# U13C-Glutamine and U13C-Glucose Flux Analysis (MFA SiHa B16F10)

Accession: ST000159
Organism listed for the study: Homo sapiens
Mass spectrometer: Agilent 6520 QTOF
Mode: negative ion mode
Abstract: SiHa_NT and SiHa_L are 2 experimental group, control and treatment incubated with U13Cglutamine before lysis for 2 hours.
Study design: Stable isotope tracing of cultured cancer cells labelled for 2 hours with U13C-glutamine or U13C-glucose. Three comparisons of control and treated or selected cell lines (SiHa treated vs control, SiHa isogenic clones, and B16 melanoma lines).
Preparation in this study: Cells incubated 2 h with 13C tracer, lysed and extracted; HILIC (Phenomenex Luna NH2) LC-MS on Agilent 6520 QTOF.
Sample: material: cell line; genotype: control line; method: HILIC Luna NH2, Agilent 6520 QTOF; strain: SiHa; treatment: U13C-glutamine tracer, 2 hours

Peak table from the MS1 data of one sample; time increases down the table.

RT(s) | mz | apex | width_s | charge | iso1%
191 | 249.078 | 1.3e3 | 17 | - | -
191 | 400.124 | 1.3e3 | 62 | - | -
192 | 796.523 | 2.0e3 | 20 | - | -
192 | 431.107 | 1.8e3 | 19 | - | -
192 | 502.292 | 1.5e3 | 18 | 1 | 42
192 | 846.551 | 1.5e3 | 18 | - | -
192 | 498.266 | 1.1e3 | 22 | - | -
193 | 500.277 | 3.6e3 | 18 | - | -
193 | 743.487 | 2.4e3 | 22 | - | -
193 | 437.281 | 2.2e3 | 22 | - | -
193 | 719.506 | 1.2e3 | 4 | - | -
193 | 281.109 | 1.2e3 | 31 | - | -
193 | 473.095 | 1.1e3 | 36 | - | -
193 | 363.018 | 1.1e3 | 28 | - | -
193 | 837.546 | 1.0e3 | 19 | - | -
194 | 309.101 | 3.1e3 | 47 | - | -
194 | 749.552 | 2.0e3 | 15 | - | -
194 | 118.981 | 1.4e3 | 59 | - | -
194 | 263.099 | 1.2e3 | 9 | - | -
194 | 177.043 | 1.1e3 | 24 | - | -
195 | 398.120 | 1.5e3 | 53 | - | -
195 | 848.554 | 1.0e3 | 19 | - | -
196 | 450.273 | 1.4e3 | 17 | - | -
196 | 694.501 | 1.2e3 | 21 | - | -
196 | 360.009 | 1.1e3 | 100 | - | -
196 | 57.036 | 1.1e3 | 96 | - | -
197 | 280.981 | 1.8e3 | 60 | - | -
197 | 836.544 | 1.7e3 | 22 | - | -
197 | 187.042 | 1.5e3 | 54 | - | -
197 | 353.130 | 1.1e3 | 77 | - | -
197 | 303.203 | 1.0e3 | 9 | - | -
198 | 413.129 | 1.5e3 | 53 | - | -
199 | 556.173 | 2.1e3 | 19 | - | -
199 | 153.016 | 1.3e3 | 32 | - | -
199 | 558.179 | 1.3e3 | 42 | - | -
199 | 308.102 | 1.2e3 | 30 | - | -
199 | 847.549 | 1.2e3 | 26 | - | -
200 | 328.118 | 2.1e3 | 52 | - | -
200 | 452.277 | 2.0e3 | 16 | - | -
200 | 554.159 | 1.8e3 | 57 | - | -
200 | 218.038 | 1.5e3 | 22 | - | -
200 | 183.013 | 1.3e3 | 16 | - | -
200 | 251.132 | 1.1e3 | 15 | - | -
201 | 388.249 | 2.9e3 | 17 | - | -
201 | 823.546 | 1.8e3 | 25 | - | -
201 | 786.529 | 1.3e3 | 29 | - | -
201 | 720.512 | 1.3e3 | 12 | - | -
201 | 275.105 | 1.1e3 | 28 | - | -
202 | 275.168 | 2.1e3 | 16 | - | -
202 | 249.077 | 1.3e3 | 28 | - | -
203 | 284.038 | 2.3e3 | 84 | - | -
203 | 738.512 | 1.2e3 | 9 | - | -
203 | 427.128 | 1.1e3 | 20 | - | -
203 | 235.183 | 9.9e2 | 10 | - | -
204 | 556.168 | 2.0e3 | 47 | - | -
204 | 717.471 | 1.8e3 | 23 | 1 | 49
204 | 238.119 | 1.5e3 | 19 | - | -
204 | 465.160 | 1.3e3 | 15 | - | -
205 | 862.560 | 1.4e3 | 19 | - | -
205 | 389.253 | 1.2e3 | 7 | - | -
206 | 223.100 | 2.4e3 | 17 | - | -
206 | 549.178 | 1.9e3 | 48 | - | -
206 | 247.062 | 1.3e3 | 16 | - | -
206 | 862.573 | 1.3e3 | 16 | 1 | 71
207 | 338.113 | 2.0e3 | 71 | - | -
207 | 401.124 | 1.9e3 | 33 | - | -
207 | 341.123 | 1.9e3 | 31 | - | -
208 | 824.547 | 1.1e3 | 38 | - | -
208 | 334.144 | 1.1e3 | 24 | - | -
209 | 688.541 | 2.3e3 | 29 | 1 | 30
209 | 313.238 | 1.1e3 | 13 | - | -
211 | 739.528 | 1.3e3 | 25 | - | -
211 | 298.072 | 1.3e3 | 17 | - | -
211 | 157.124 | 1.2e3 | 9 | - | -
211 | 524.308 | 1.1e3 | 17 | - | -
211 | 295.262 | 1.1e3 | 4 | - | -
211 | 812.546 | 1.1e3 | 19 | - | -
211 | 811.545 | 1.0e3 | 20 | - | -
212 | 277.077 | 1.8e3 | 9 | - | -
212 | 272.104 | 1.3e3 | 14 | - | -
212 | 513.340 | 1.3e3 | 26 | - | -
213 | 737.530 | 2.9e3 | 34 | - | -
213 | 277.073 | 1.6e3 | 7 | - | -
213 | 738.523 | 1.5e3 | 31 | - | -
214 | 511.321 | 1.9e3 | 21 | 1 | 39
214 | 335.294 | 1.6e3 | 17 | - | -
214 | 280.978 | 1.4e3 | 14 | - | -
214 | 299.258 | 1.3e3 | 16 | - | -
214 | 383.336 | 1.2e3 | 20 | - | -
215 | 298.076 | 1.2e3 | 9 | - | -
215 | 397.337 | 1.1e3 | 12 | - | -
216 | 617.472 | 2.6e3 | 26 | 1 | 31
216 | 487.324 | 1.9e3 | 23 | 1 | 34
216 | 510.313 | 1.9e3 | 17 | - | -
216 | 319.262 | 1.6e3 | 22 | - | -
216 | 642.487 | 1.2e3 | 25 | - | -
216 | 171.138 | 1.2e3 | 63 | - | -
217 | 207.136 | 2.8e3 | 25 | - | -
217 | 720.493 | 2.1e3 | 19 | - | -
217 | 358.241 | 1.7e3 | 22 | - | -
217 | 61.989 | 1.6e3 | 25 | - | -
217 | 163.060 | 1.2e3 | 48 | - | -
218 | 195.069 | 2.1e3 | 20 | - | -
218 | 355.270 | 1.3e3 | 16 | - | -
219 | 228.065 | 1.7e3 | 46 | - | -
219 | 121.033 | 1.3e3 | 18 | - | -
219 | 825.562 | 1.2e3 | 24 | - | -
219 | 326.034 | 1.0e3 | 14 | - | -
219 | 378.240 | 1.0e3 | 6 | - | -
220 | 337.310 | 2.2e3 | 22 | 1 | 37
220 | 308.188 | 1.2e3 | 20 | - | -
221 | 483.296 | 3.4e3 | 23 | 1 | 35
221 | 496.277 | 1.9e3 | 24 | - | -
221 | 223.027 | 1.0e3 | 17 | - | -
221 | 146.080 | 1.0e3 | 10 | - | -
222 | 295.262 | 2.6e3 | 16 | - | -
222 | 365.342 | 2.2e3 | 20 | - | -
222 | 201.026 | 1.2e3 | 8 | - | -
223 | 489.340 | 1.7e3 | 23 | - | -
223 | 366.341 | 1.3e3 | 7 | - | -
223 | 733.507 | 1.0e3 | 12 | - | -
224 | 465.334 | 3.1e3 | 17 | - | -
224 | 339.325 | 2.0e3 | 20 | - | -
224 | 457.310 | 1.1e3 | 15 | - | -
225 | 860.614 | 3.2e3 | 32 | 1 | 38
225 | 291.232 | 1.1e3 | 19 | - | -
225 | 496.338 | 1.1e3 | 10 | - | -
226 | 271.228 | 2.8e3 | 25 | - | -
226 | 459.295 | 2.7e3 | 22 | 1 | 33
226 | 479.311 | 1.1e3 | 19 | - | -
227 | 377.236 | 3.6e3 | 20 | 1 | 26
227 | 818.637 | 2.5e3 | 20 | - | -
227 | 259.246 | 2.3e3 | 22 | - | -
227 | 495.345 | 2.3e3 | 25 | - | -
227 | 277.217 | 2.1e3 | 24 | - | -
227 | 328.127 | 2.0e3 | 6 | - | -
227 | 481.288 | 2.0e3 | 17 | - | -
227 | 221.011 | 1.5e3 | 12 | - | -
227 | 284.163 | 1.4e3 | 15 | - | -
227 | 449.308 | 1.4e3 | 5 | - | -
227 | 422.235 | 1.3e3 | 24 | - | -
227 | 714.505 | 1.3e3 | 33 | 1 | 42
227 | 451.290 | 1.2e3 | 29 | - | -
227 | 293.245 | 1.2e3 | 20 | - | -
228 | 437.307 | 3.1e3 | 25 | - | -
228 | 801.553 | 2.1e3 | 44 | - | -
228 | 277.076 | 1.8e3 | 15 | - | -
228 | 819.615 | 1.5e3 | 15 | - | -
229 | 131.193 | 1.1e3 | 7 | - | -
230 | 465.165 | 1.9e3 | 30 | - | -
231 | 467.316 | 2.8e3 | 26 | - | -
231 | 477.308 | 1.7e3 | 31 | - | -
231 | 188.015 | 1.7e3 | 14 | - | -
231 | 170.079 | 1.4e3 | 67 | - | -
231 | 144.038 | 1.2e3 | 41 | - | -
232 | 251.201 | 3.0e3 | 23 | - | -
232 | 241.075 | 2.2e3 | 25 | - | -
232 | 398.124 | 1.4e3 | 22 | - | -
232 | 349.207 | 1.2e3 | 9 | - | -
232 | 177.043 | 1.2e3 | 22 | - | -
232 | 846.610 | 1.1e3 | 26 | - | -
232 | 447.115 | 1.0e3 | 11 | - | -
233 | 434.286 | 1.5e3 | 18 | - | -
233 | 226.073 | 1.3e3 | 10 | - | -
233 | 791.530 | 1.3e3 | 21 | 1 | 45
233 | 353.338 | 1.1e3 | 7 | - | -
233 | 358.234 | 1.0e3 | 13 | - | -
234 | 210.077 | 1.4e3 | 9 | - | -
234 | 400.129 | 1.2e3 | 9 | - | -
234 | 493.325 | 1.0e3 | 10 | - | -
235 | 686.476 | 2.2e3 | 27 | - | -
235 | 736.503 | 2.2e3 | 37 | - | -
235 | 734.530 | 1.6e3 | 31 | - | -
235 | 839.563 | 1.5e3 | 25 | - | -
236 | 555.270 | 2.3e3 | 30 | - | -
236 | 277.071 | 1.5e3 | 15 | - | -
236 | 449.291 | 1.3e3 | 8 | - | -
237 | 304.052 | 3.2e3 | 65 | - | -
237 | 845.600 | 2.0e3 | 29 | - | -
237 | 698.557 | 1.4e3 | 29 | - | -
237 | 226.067 | 1.4e3 | 6 | - | -
237 | 349.205 | 1.3e3 | 10 | - | -
237 | 427.126 | 1.2e3 | 30 | - | -
237 | 239.199 | 1.1e3 | 10 | - | -
237 | 397.124 | 1.1e3 | 21 | - | -
238 | 328.132 | 2.9e3 | 13 | - | -
238 | 226.020 | 1.7e3 | 10 | - | -
238 | 218.039 | 1.4e3 | 48 | - | -
238 | 737.508 | 1.3e3 | 18 | - | -
238 | 272.101 | 1.2e3 | 18 | - | -
238 | 144.038 | 9.9e2 | 8 | - | -
239 | 838.559 | 2.7e3 | 33 | - | -
239 | 177.041 | 1.4e3 | 25 | - | -
239 | 447.130 | 9.9e2 | 14 | - | -
240 | 298.244 | 2.0e3 | 17 | - | -
240 | 826.559 | 1.3e3 | 33 | - | -
240 | 343.227 | 1.2e3 | 6 | - | -
240 | 351.132 | 1.1e3 | 20 | - | -
240 | 483.285 | 1.0e3 | 6 | - | -
240 | 280.983 | 9.9e2 | 13 | - | -
